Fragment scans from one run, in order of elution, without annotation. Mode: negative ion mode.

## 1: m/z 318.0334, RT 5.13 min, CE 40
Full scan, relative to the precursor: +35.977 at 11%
73.9613 / 38 | 78.9591 / 273 | 82.8741 / 40 | 150.9223 / 36 | 161.9952 / 45 | 174.9777 / 40 | 180.7883 / 41 | 201.0708 / 387 | 202.0570 / 36 | 202.0788 / 999 | 203.0864 / 869 | 205.0319 / 43 | 236.0301 / 127

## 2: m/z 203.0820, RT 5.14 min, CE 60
59.0139 / 999 | 61.9884 / 317 | 74.0247 / 43 | 105.8932 / 38 | 195.1722 / 36 | 201.0715 / 292

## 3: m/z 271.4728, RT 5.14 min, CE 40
78.9590 / 829 | 140.0120 / 168 | 183.0671 / 32 | 189.9780 / 40 | 201.0713 / 332 | 202.0788 / 999 | 202.9794 / 32 | 203.0864 / 847 | 214.0491 / 334

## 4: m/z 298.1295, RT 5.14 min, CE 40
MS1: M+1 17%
61.9885 / 93 | 73.9703 / 37 | 78.9591 / 181 | 140.0123 / 156 | 201.0714 / 330 | 202.0788 / 999 | 203.0868 / 857 | 214.0489 / 259 | 216.0540 / 54 | 256.8689 / 35 | 285.2030 / 40 | 298.1306 / 128

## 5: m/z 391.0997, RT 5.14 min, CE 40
78.9594 / 84 | 140.0121 / 77 | 154.0625 / 185 | 157.0666 / 38 | 201.0717 / 345 | 202.0788 / 999 | 203.0524 / 38 | 203.0870 / 861 | 214.0479 / 251

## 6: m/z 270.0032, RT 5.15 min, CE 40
69.0312 / 27 | 74.0404 / 28 | 163.9765 / 71 | 165.9919 / 100 | 180.0072 / 43 | 201.0713 / 386 | 202.0788 / 999 | 203.0872 / 937 | 223.9998 / 61 | 226.0131 / 56 | 270.0035 / 36

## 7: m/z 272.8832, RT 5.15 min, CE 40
78.9593 / 117 | 116.9287 / 660 | 201.0716 / 360 | 202.0788 / 999 | 203.0868 / 787 | 225.8035 / 27 | 272.8839 / 140

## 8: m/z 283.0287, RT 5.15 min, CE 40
59.0139 / 315 | 78.9592 / 90 | 89.9549 / 26 | 184.9849 / 28 | 194.9422 / 26 | 200.9544 / 64 | 201.0254 / 227 | 201.0716 / 342 | 202.0788 / 999 | 203.0867 / 809 | 228.8565 / 28 | 262.2095 / 25

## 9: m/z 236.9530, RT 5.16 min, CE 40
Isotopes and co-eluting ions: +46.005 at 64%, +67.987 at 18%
59.0140 / 109 | 84.0640 / 32 | 100.9938 / 31 | 116.9287 / 976 | 151.8840 / 28 | 194.9808 / 80 | 201.0718 / 367 | 202.0788 / 999 | 203.0869 / 849

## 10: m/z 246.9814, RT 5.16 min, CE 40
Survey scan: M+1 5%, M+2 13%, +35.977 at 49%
52.9441 / 29 | 59.0139 / 272 | 141.0171 / 127 | 164.9799 / 27 | 201.0243 / 31 | 201.0714 / 336 | 202.0788 / 999 | 203.0866 / 776

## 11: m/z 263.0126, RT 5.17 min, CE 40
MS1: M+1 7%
57.9189 / 33 | 59.0139 / 374 | 141.0172 / 126 | 201.0258 / 33 | 201.0714 / 427 | 202.0788 / 999 | 203.0870 / 961

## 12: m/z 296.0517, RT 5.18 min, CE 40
53.0762 / 26 | 78.9592 / 56 | 92.0632 / 25 | 95.0128 / 25 | 140.0114 / 35 | 201.0716 / 327 | 202.0788 / 999 | 203.0869 / 757 | 214.0494 / 107

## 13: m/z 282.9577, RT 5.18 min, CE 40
59.0139 / 377 | 78.9590 / 159 | 116.1402 / 29 | 167.0733 / 34 | 200.9552 / 112 | 201.0253 / 187 | 201.0714 / 385 | 202.0788 / 999 | 203.0871 / 867 | 218.9145 / 32 | 274.7216 / 34

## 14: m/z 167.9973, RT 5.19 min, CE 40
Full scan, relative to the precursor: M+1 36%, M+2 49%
54.0615 / 415 | 78.9591 / 937 | 80.9652 / 999 | 167.9983 / 968

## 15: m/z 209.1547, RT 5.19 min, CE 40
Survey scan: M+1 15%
60.0073 / 31 | 121.0300 / 152 | 178.1579 / 41 | 201.0717 / 346 | 202.0788 / 999 | 203.0869 / 875 | 209.1546 / 161

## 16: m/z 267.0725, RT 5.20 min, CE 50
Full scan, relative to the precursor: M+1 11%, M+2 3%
74.9483 / 33 | 87.0088 / 70 | 165.9201 / 28 | 201.0719 / 403 | 201.0955 / 41 | 202.0788 / 999 | 203.0869 / 919

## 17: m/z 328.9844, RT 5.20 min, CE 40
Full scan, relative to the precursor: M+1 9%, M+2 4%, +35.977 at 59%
59.0139 / 310 | 141.0172 / 197 | 161.8924 / 30 | 201.0718 / 340 | 202.0566 / 23 | 202.0788 / 999 | 203.0871 / 845 | 246.9802 / 163

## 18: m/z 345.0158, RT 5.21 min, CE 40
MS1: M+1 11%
53.9099 / 34 | 59.0139 / 469 | 78.9593 / 36 | 141.0170 / 404 | 201.0717 / 364 | 202.0788 / 999 | 203.0871 / 865

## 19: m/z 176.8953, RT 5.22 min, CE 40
54.9273 / 376 | 140.2096 / 376 | 159.8928 / 371 | 176.8958 / 999

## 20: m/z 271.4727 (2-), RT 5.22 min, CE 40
66.6532 / 32 | 74.4331 / 29 | 78.9591 / 507 | 97.4572 / 26 | 100.6618 / 25 | 112.5115 / 27 | 201.0719 / 359 | 202.0788 / 999 | 203.0869 / 838 | 220.6064 / 30 | 301.8817 / 29 | 331.9435 / 44 | 423.6716 / 33 | 445.9770 / 67 | 463.9897 / 76

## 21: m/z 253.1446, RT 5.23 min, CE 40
201.0717 / 316 | 202.0788 / 999 | 203.0871 / 864 | 209.1556 / 114

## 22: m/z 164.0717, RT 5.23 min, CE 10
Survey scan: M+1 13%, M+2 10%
147.0456 / 365 | 164.0717 / 999

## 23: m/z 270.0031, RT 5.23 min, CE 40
109.9420 / 41 | 163.9772 / 74 | 165.9924 / 103 | 180.0084 / 41 | 201.0718 / 418 | 202.0788 / 999 | 203.0869 / 781 | 223.9979 / 58 | 270.0027 / 67

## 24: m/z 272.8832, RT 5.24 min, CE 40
78.9591 / 102 | 116.9286 / 617 | 143.8509 / 25 | 160.0192 / 24 | 187.0160 / 31 | 201.0714 / 344 | 202.0788 / 999 | 203.0869 / 761 | 254.8736 / 37 | 272.8832 / 196

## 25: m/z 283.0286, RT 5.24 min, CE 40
59.0139 / 339 | 64.0804 / 26 | 78.9590 / 144 | 200.9554 / 99 | 201.0248 / 230 | 201.0708 / 309 | 202.0788 / 999 | 202.9770 / 37 | 203.0872 / 749

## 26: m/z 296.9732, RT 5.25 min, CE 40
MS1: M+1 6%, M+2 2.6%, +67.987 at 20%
59.0140 / 326 | 78.9591 / 223 | 184.9603 / 92 | 201.0716 / 384 | 202.0575 / 23 | 202.0788 / 999 | 202.9761 / 33 | 203.0875 / 883 | 214.9707 / 329

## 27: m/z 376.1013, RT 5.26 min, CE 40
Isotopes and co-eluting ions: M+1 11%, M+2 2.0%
78.9591 / 334 | 96.9699 / 59 | 128.9511 / 32 | 152.9966 / 79 | 156.8356 / 27 | 171.0072 / 85 | 182.0229 / 46 | 201.0714 / 329 | 202.0788 / 999 | 203.0871 / 844 | 214.0503 / 33 | 217.9478 / 30 | 244.8647 / 37 | 256.0596 / 556 | 285.1043 / 30

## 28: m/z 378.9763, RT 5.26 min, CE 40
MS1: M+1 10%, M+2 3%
59.0138 / 241 | 78.9590 / 151 | 84.9905 / 33 | 184.9599 / 97 | 201.0717 / 357 | 202.0788 / 999 | 203.0870 / 811 | 214.9706 / 392 | 296.9731 / 221

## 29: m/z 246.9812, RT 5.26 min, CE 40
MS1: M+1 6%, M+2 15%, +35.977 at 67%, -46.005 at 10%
59.0140 / 194 | 141.0175 / 100 | 201.0714 / 394 | 202.0788 / 999 | 203.0867 / 772

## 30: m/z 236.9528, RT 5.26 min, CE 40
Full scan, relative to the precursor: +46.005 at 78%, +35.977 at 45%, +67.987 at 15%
55.0501 / 29 | 59.0141 / 112 | 70.0801 / 29 | 71.0108 / 27 | 88.0172 / 31 | 100.9338 / 42 | 116.9288 / 999 | 194.9824 / 97 | 201.0277 / 34 | 201.0713 / 409 | 202.0788 / 971 | 203.0873 / 869

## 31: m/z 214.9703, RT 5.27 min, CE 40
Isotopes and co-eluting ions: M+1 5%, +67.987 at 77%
59.0138 / 191 | 78.9591 / 197 | 92.1016 / 31 | 133.0389 / 27 | 147.0637 / 36 | 201.0711 / 410 | 202.0788 / 999 | 203.0870 / 827

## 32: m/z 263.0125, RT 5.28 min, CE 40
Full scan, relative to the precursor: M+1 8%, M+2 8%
59.0138 / 263 | 65.9392 / 27 | 100.0787 / 28 | 141.0170 / 86 | 169.1154 / 32 | 186.9499 / 27 | 201.0255 / 31 | 201.0713 / 390 | 202.0788 / 999 | 203.0868 / 800

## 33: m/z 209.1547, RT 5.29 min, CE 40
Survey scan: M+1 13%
56.9312 / 32 | 121.0293 / 181 | 201.0717 / 387 | 202.0788 / 999 | 203.0867 / 856 | 209.1552 / 146

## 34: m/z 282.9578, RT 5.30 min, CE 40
59.0140 / 266 | 78.9593 / 112 | 88.9736 / 23 | 183.0025 / 31 | 200.9555 / 85 | 201.0263 / 159 | 201.0717 / 321 | 202.0422 / 27 | 202.0788 / 999 | 203.0870 / 753

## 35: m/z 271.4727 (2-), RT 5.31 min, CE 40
78.9591 / 303 | 94.8637 / 27 | 115.0214 / 31 | 159.2222 / 30 | 193.6154 / 30 | 201.0714 / 304 | 202.0788 / 999 | 203.0873 / 786 | 463.9861 / 63

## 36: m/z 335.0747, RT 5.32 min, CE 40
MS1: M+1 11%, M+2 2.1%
50.8955 / 42 | 78.9591 / 503 | 96.9700 / 55 | 98.0991 / 34 | 152.9966 / 110 | 171.0067 / 228 | 201.0715 / 402 | 202.0788 / 999 | 203.0870 / 904 | 215.0567 / 43 | 243.0269 / 54 | 335.0752 / 339

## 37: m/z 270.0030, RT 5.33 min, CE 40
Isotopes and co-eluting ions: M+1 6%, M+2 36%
163.9769 / 47 | 165.9932 / 55 | 180.0076 / 52 | 201.0715 / 313 | 202.0788 / 999 | 203.0870 / 761 | 223.9991 / 40 | 261.0221 / 32 | 270.0028 / 38

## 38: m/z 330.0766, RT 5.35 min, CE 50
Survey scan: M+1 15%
63.9435 / 38 | 74.0250 / 117 | 93.9421 / 36 | 99.0568 / 49 | 108.0467 / 36 | 196.1099 / 73 | 201.0719 / 415 | 202.0788 / 999 | 202.1027 / 38 | 203.0871 / 947 | 217.8450 / 32 | 240.0988 / 153 | 252.0973 / 39

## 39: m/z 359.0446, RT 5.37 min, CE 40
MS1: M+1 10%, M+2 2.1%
100.0406 / 172 | 140.0333 / 65 | 168.0281 / 999 | 201.0719 / 61 | 202.0788 / 165 | 203.0869 / 141 | 359.0454 / 797

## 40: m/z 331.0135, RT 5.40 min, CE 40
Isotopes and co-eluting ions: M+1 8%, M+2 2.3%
71.0139 / 213 | 72.0092 / 40 | 78.9593 / 31 | 108.0069 / 42 | 111.0070 / 18 | 120.0069 / 37 | 136.0016 / 36 | 154.0123 / 827 | 201.0715 / 165 | 202.0788 / 425 | 203.0051 / 30 | 203.0870 / 395 | 242.9969 / 35 | 248.0152 / 20 | 289.0023 / 25 | 313.9873 / 32 | 331.0138 / 999

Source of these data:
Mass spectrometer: Thermo Orbitrap Exploris 120
Run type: pooled QC
Sample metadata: chromatography: HILIC; Atlantis Premier BEH Z-HILIC Column (2.1 × 100 mm, 1.7 μm); material: Tumor cells
Project: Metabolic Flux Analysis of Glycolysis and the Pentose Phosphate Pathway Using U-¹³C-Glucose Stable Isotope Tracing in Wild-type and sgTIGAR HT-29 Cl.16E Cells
